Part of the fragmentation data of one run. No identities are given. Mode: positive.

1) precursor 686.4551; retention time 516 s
[158.964,500]
[220.939,387]
[224.172,534]
[226.964,422]
[277.835,663]
[288.924,723]
[329.248,396]
[351.231,413]
[415.870,551]
[457.130,517]
[502.887,465]
[503.289,551]
[508.773,594]
[558.828,456]
[589.889,396]
[682.638,439]
[684.455,422]
[686.453,999]

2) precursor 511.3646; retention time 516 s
[135.006,92]
[147.024,92]
[182.996,75]
[196.080,75]
[198.988,81]
[282.322,87]
[302.008,68]
[328.941,72]
[382.831,72]
[386.817,69]
[390.855,102]
[393.863,71]
[396.875,90]
[403.791,92]
[410.211,74]
[451.294,104]
[509.378,87]
[511.364,999]

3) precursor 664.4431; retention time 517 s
[133.089,222]
[179.065,250]
[226.957,464]
[232.132,242]
[254.153,301]
[310.934,238]
[323.148,186]
[375.252,198]
[376.912,238]
[381.301,468]
[394.227,234]
[435.379,285]
[460.867,190]
[522.843,246]
[528.835,210]
[568.789,258]
[629.776,222]
[664.445,999]

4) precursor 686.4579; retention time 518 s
[132.986,764]
[188.106,808]
[191.129,881]
[228.956,632]
[330.911,602]
[332.020,617]
[349.919,661]
[350.884,955]
[358.312,720]
[520.493,749]
[534.889,999]
[535.391,749]
[552.775,661]
[600.717,720]
[605.708,896]
[610.749,720]
[619.465,632]
[684.391,764]

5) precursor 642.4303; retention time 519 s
[133.089,249]
[158.964,228]
[240.925,211]
[298.174,219]
[403.124,249]
[421.869,274]
[430.919,257]
[437.920,194]
[441.894,194]
[458.842,245]
[473.295,253]
[492.891,240]
[506.846,261]
[528.817,207]
[596.214,232]
[606.409,287]
[639.443,202]
[642.433,999]

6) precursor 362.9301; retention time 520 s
[155.006,580]
[158.967,999]
[158.993,400]
[160.034,457]
[179.071,390]
[224.926,400]
[226.047,685]
[226.955,190]
[230.064,438]
[232.056,181]
[279.101,485]
[284.879,333]
[300.890,476]
[303.154,390]
[305.331,381]
[318.170,114]
[361.146,428]
[361.358,238]

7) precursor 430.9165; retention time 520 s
[90.983,430]
[158.966,999]
[206.907,400]
[215.106,246]
[225.061,369]
[226.954,184]
[287.070,300]
[300.886,353]
[311.296,223]
[325.266,392]
[330.900,538]
[338.206,100]
[363.199,400]
[366.316,415]
[368.876,384]
[383.236,230]
[429.206,377]

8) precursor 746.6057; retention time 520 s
[135.000,133]
[184.075,999]
[200.953,110]
[262.924,114]
[283.131,129]
[288.917,103]
[321.030,135]
[336.918,150]
[354.180,107]
[360.900,114]
[386.262,173]
[388.141,126]
[446.946,101]
[477.852,114]
[535.289,99]
[581.134,120]
[613.092,122]
[654.776,126]

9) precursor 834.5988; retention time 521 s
[133.092,366]
[184.075,899]
[200.950,272]
[226.950,319]
[236.240,811]
[264.275,398]
[424.898,298]
[444.849,340]
[474.470,445]
[492.485,999]
[493.491,816]
[673.233,293]
[749.514,272]
[774.592,272]
[816.585,340]
[817.580,471]
[817.638,314]
[831.692,293]

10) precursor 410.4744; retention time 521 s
[137.061,102]
[140.956,68]
[159.189,73]
[162.944,116]
[168.057,98]
[186.223,86]
[230.929,82]
[242.280,80]
[244.892,71]
[247.055,112]
[250.946,75]
[253.104,105]
[260.863,121]
[264.265,93]
[295.137,78]
[295.887,100]
[334.243,84]
[410.473,999]

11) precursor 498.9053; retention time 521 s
[140.069,123]
[158.965,313]
[211.099,152]
[226.952,999]
[267.123,121]
[279.916,155]
[309.907,175]
[341.251,169]
[344.904,184]
[362.937,144]
[374.979,118]
[431.179,118]
[441.304,210]
[461.284,123]
[464.448,135]
[464.718,132]
[470.787,181]
[496.547,135]

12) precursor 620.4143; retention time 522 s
[130.162,151]
[133.087,132]
[138.060,156]
[174.940,140]
[188.103,172]
[228.956,151]
[242.925,124]
[263.121,132]
[264.271,124]
[347.915,137]
[434.902,159]
[477.426,137]
[505.877,127]
[582.281,190]
[603.379,164]
[617.016,137]
[617.609,145]
[620.409,999]

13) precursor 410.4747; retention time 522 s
[155.060,66]
[158.193,79]
[162.947,119]
[179.068,71]
[183.985,121]
[184.076,102]
[233.118,66]
[238.930,71]
[242.286,100]
[255.122,68]
[264.271,106]
[313.205,91]
[331.219,69]
[343.202,93]
[345.218,79]
[346.117,60]
[367.227,97]
[410.474,999]

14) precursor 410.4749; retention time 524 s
[184.174,203]
[205.042,161]
[208.074,203]
[209.080,262]
[223.094,182]
[234.119,241]
[242.286,292]
[244.886,207]
[278.127,199]
[295.185,190]
[300.885,220]
[319.193,140]
[321.226,135]
[325.277,152]
[334.163,258]
[339.210,178]
[341.254,144]
[410.471,999]

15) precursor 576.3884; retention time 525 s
[89.061,128]
[220.935,122]
[248.979,152]
[264.288,107]
[291.127,94]
[304.889,107]
[310.190,105]
[370.901,116]
[370.985,126]
[372.893,135]
[398.848,113]
[414.856,111]
[465.245,128]
[533.230,133]
[573.336,96]
[574.399,96]
[574.475,96]
[576.391,999]

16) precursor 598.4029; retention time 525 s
[123.082,308]
[158.965,261]
[200.959,261]
[226.961,366]
[289.154,349]
[306.141,354]
[353.150,250]
[376.889,337]
[398.907,244]
[414.827,273]
[431.290,267]
[462.884,308]
[469.838,285]
[478.858,349]
[493.775,360]
[502.838,273]
[596.484,366]
[598.401,999]

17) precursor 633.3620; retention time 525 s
[186.078,624]
[212.995,480]
[226.951,509]
[234.128,480]
[270.972,500]
[412.876,509]
[430.928,749]
[437.217,643]
[458.847,451]
[550.877,567]
[561.329,461]
[561.527,461]
[566.272,471]
[574.785,490]
[582.224,547]
[598.433,692]
[599.913,528]
[633.367,999]

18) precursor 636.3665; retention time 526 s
[158.967,258]
[159.958,239]
[188.103,311]
[226.953,999]
[226.982,296]
[237.149,325]
[275.126,311]
[294.960,349]
[362.935,344]
[381.297,239]
[402.904,258]
[430.920,555]
[522.611,244]
[533.803,239]
[555.797,239]
[567.267,287]
[633.870,325]
[634.145,244]

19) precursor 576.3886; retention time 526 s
[150.937,153]
[158.960,138]
[199.096,116]
[221.116,128]
[237.091,124]
[280.915,128]
[288.917,114]
[305.908,118]
[334.298,112]
[393.895,104]
[397.208,116]
[410.873,108]
[443.955,98]
[465.835,110]
[526.855,98]
[533.237,128]
[573.893,116]
[576.394,999]

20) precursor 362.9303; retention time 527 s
[152.803,200]
[158.965,999]
[162.062,317]
[175.043,247]
[177.092,288]
[179.068,264]
[191.068,400]
[193.085,306]
[213.053,294]
[225.076,217]
[240.058,300]
[246.917,247]
[300.890,429]
[301.911,212]
[302.887,253]
[333.261,359]
[360.364,276]
[361.174,423]

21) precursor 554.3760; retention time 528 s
[216.923,332]
[221.152,275]
[223.133,239]
[263.935,206]
[264.938,218]
[265.969,275]
[289.936,198]
[311.260,214]
[352.915,247]
[373.862,214]
[374.097,194]
[379.269,198]
[434.313,263]
[450.833,198]
[489.850,239]
[519.232,214]
[551.115,210]
[554.375,999]

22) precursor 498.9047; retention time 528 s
[158.966,699]
[185.061,198]
[200.967,311]
[226.952,999]
[227.958,270]
[229.121,148]
[253.145,228]
[322.272,163]
[322.862,194]
[362.930,163]
[385.249,205]
[388.330,190]
[390.858,277]
[415.286,160]
[465.319,216]
[484.291,186]
[495.847,175]
[496.543,160]

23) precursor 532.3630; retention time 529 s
[53.070,113]
[129.983,122]
[188.103,138]
[262.919,127]
[289.069,113]
[291.212,131]
[319.275,116]
[327.135,113]
[327.218,138]
[331.926,125]
[372.278,118]
[422.818,118]
[440.845,113]
[443.309,107]
[458.160,134]
[527.001,116]
[529.409,116]
[532.364,999]

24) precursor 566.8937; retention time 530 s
[125.021,263]
[158.966,389]
[209.083,321]
[226.954,999]
[234.905,231]
[263.137,284]
[272.924,442]
[284.288,268]
[300.885,258]
[329.281,221]
[390.863,252]
[426.427,421]
[458.847,226]
[477.365,226]
[488.311,268]
[533.353,305]
[564.823,300]
[564.998,226]

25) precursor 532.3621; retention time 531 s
[259.165,410]
[259.919,325]
[307.222,418]
[329.247,573]
[330.251,356]
[350.888,565]
[367.322,387]
[397.238,635]
[398.220,387]
[419.233,333]
[440.235,364]
[442.844,403]
[459.205,434]
[465.222,775]
[472.201,341]
[483.875,325]
[504.289,364]
[532.364,999]

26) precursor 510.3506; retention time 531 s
[123.044,87]
[135.002,75]
[157.953,94]
[166.968,114]
[177.116,87]
[207.105,78]
[285.275,75]
[304.903,84]
[313.762,78]
[329.248,176]
[330.264,75]
[360.874,125]
[376.893,107]
[440.226,84]
[446.882,107]
[502.436,102]
[503.829,100]
[510.347,999]

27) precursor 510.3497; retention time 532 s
[150.063,246]
[181.090,261]
[210.114,366]
[232.129,266]
[240.922,341]
[322.776,251]
[325.895,246]
[345.277,281]
[348.305,261]
[358.907,271]
[411.195,241]
[445.210,251]
[447.202,256]
[449.166,271]
[471.500,251]
[474.322,346]
[507.351,321]
[510.349,999]

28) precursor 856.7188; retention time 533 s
[124.082,107]
[184.076,999]
[185.081,87]
[199.143,96]
[244.936,87]
[262.243,93]
[329.248,85]
[403.192,80]
[446.273,76]
[488.482,80]
[516.926,79]
[518.482,77]
[547.170,77]
[695.117,76]
[853.573,86]
[853.718,87]
[854.699,113]
[856.718,123]

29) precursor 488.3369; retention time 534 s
[162.947,383]
[179.185,443]
[200.925,330]
[201.956,330]
[216.918,398]
[217.080,323]
[238.900,390]
[285.289,436]
[312.887,548]
[323.227,353]
[331.788,376]
[341.229,338]
[342.789,436]
[357.152,383]
[421.240,428]
[423.301,368]
[485.334,383]
[488.337,999]

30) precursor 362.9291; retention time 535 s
[90.977,200]
[158.966,999]
[176.975,178]
[226.952,217]
[227.963,230]
[230.065,217]
[235.104,265]
[268.302,165]
[278.908,209]
[300.888,156]
[323.231,213]
[327.225,122]
[335.244,235]
[341.214,156]
[345.259,182]
[346.228,295]
[361.174,182]
[361.321,230]

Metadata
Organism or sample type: Homo sapiens
Instrument: maXis
Preparation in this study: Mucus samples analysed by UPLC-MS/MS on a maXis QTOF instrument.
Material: lung mucus (sputum)
Data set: CF sinusitis samples
